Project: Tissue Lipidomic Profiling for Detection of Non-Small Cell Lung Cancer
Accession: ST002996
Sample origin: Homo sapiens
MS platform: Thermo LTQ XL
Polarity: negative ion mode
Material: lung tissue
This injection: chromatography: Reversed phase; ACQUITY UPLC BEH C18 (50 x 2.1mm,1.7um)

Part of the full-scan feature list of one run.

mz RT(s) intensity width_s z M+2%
888.6710 828 3.8e5 9 1 -
862.6582 828 2.1e5 8 - -
884.6400 828 1.6e5 11 - -
654.5985 828 1.4e5 16 - -
106.0396 828 7.8e4 16 - -
914.6854 830 2.5e5 16 - -
812.6168 830 1.4e5 4 - -
186.0300 830 1.0e5 86 - -
736.6474 831 5.0e5 8 1 -
112.9819 831 3.6e5 6 - -
903.7180 831 3.0e5 14 - -
173.1562 831 2.8e5 9 - -
147.0188 831 1.3e5 82 - -
173.0459 831 9.6e4 14 - -
851.6658 833 3.9e5 13 - -
214.9245 833 3.5e5 10 - -
877.6855 833 3.2e5 17 - -
693.1288 833 1.6e5 9 - -
943.6557 833 1.4e5 13 - -
943.7090 833 1.2e5 30 - -
692.1239 833 1.2e5 7 - -
990.6550 833 1.1e5 16 - -
973.6698 833 1.1e5 11 - -
724.6450 833 1.0e5 12 - -
135.0187 833 9.3e4 13 - -
705.6154 834 3.2e5 8 - -
235.0625 834 2.2e5 14 - -
215.1753 834 1.8e5 10 - -
730.6496 834 1.4e5 13 - -
165.0186 834 1.2e5 30 - -
194.0464 834 9.9e4 40 - -
166.6523 834 9.3e4 7 - -
103.0764 834 8.0e4 10 - -
708.6107 835 4.1e5 14 - -
621.6021 835 4.0e5 9 - -
835.6440 835 3.2e5 8 - -
1081.7490 835 1.5e5 7 - -
863.6616 835 1.2e5 16 - -
904.7214 835 1.2e5 17 - -
716.6293 835 1.1e5 9 - -
149.0344 835 7.8e4 8 - -
850.6682 836 5.3e5 14 - -
766.6198 836 3.8e5 9 - -
942.7013 836 2.8e5 34 - -
133.0130 836 2.1e5 11 - -
181.0742 836 1.4e5 6 - -
228.0801 836 1.3e5 5 - -
859.0107 836 1.0e5 11 - -
989.6506 837 1.6e5 15 - -
770.6065 837 1.0e5 9 - -
159.0301 837 9.9e4 66 - -
183.0303 837 9.5e4 69 - -
735.6266 839 2.3e5 12 - -
775.5286 839 1.8e5 19 - -
915.6896 839 1.4e5 8 - -
882.7062 839 1.2e5 12 - -
828.6411 839 1.2e5 16 - -
707.5942 839 9.6e4 12 - -
169.0145 839 8.6e4 38 - -
715.6217 839 6.7e4 9 - -
165.0398 839 5.8e4 21 - -
852.6461 840 4.7e5 11 1 -
748.5107 840 3.2e5 12 - -
895.6257 840 1.5e5 18 - -
209.0660 840 6.5e4 26 - -
100.9322 840 6.5e4 16 - -
848.6587 841 2.2e5 7 - -
1031.7336 841 2.2e5 18 1 -
810.6818 841 2.1e5 5 - -
1058.7533 841 1.3e5 16 - -
938.5959 841 8.9e4 9 - -
154.9975 841 8.6e4 28 - -
143.0239 841 8.4e4 9 - -
924.6747 843 5.3e5 7 1 28
802.6858 843 1.4e5 5 - -
866.5914 843 8.8e4 11 - -
174.0116 843 7.8e4 23 - -
680.5756 843 7.5e4 9 - -
776.5413 844 2.2e5 7 - -
847.6619 844 2.1e5 6 - -
981.7173 844 1.1e5 14 - -
685.6133 845 4.7e5 8 1 20
929.6883 845 4.0e5 30 1 -
664.6251 845 2.4e5 14 1 -
660.5896 845 1.0e5 5 - -
806.6481 845 7.3e4 7 - -
1007.7335 846 4.0e5 8 1 19
737.6113 846 3.7e5 8 1 -
658.5934 846 3.2e5 7 - -
1033.7485 846 3.0e5 10 1 -
723.6269 846 2.5e5 11 1 -
738.6623 846 1.8e5 8 1 -
701.5110 846 1.0e5 23 - -
171.0191 846 9.8e4 51 - -
950.7238 846 7.0e4 9 - -
265.0561 846 5.9e4 10 - -
897.7445 846 5.5e4 7 - -
774.6238 848 4.0e5 11 1 -
900.7068 848 2.4e5 14 1 -
696.6090 848 2.0e5 10 - -
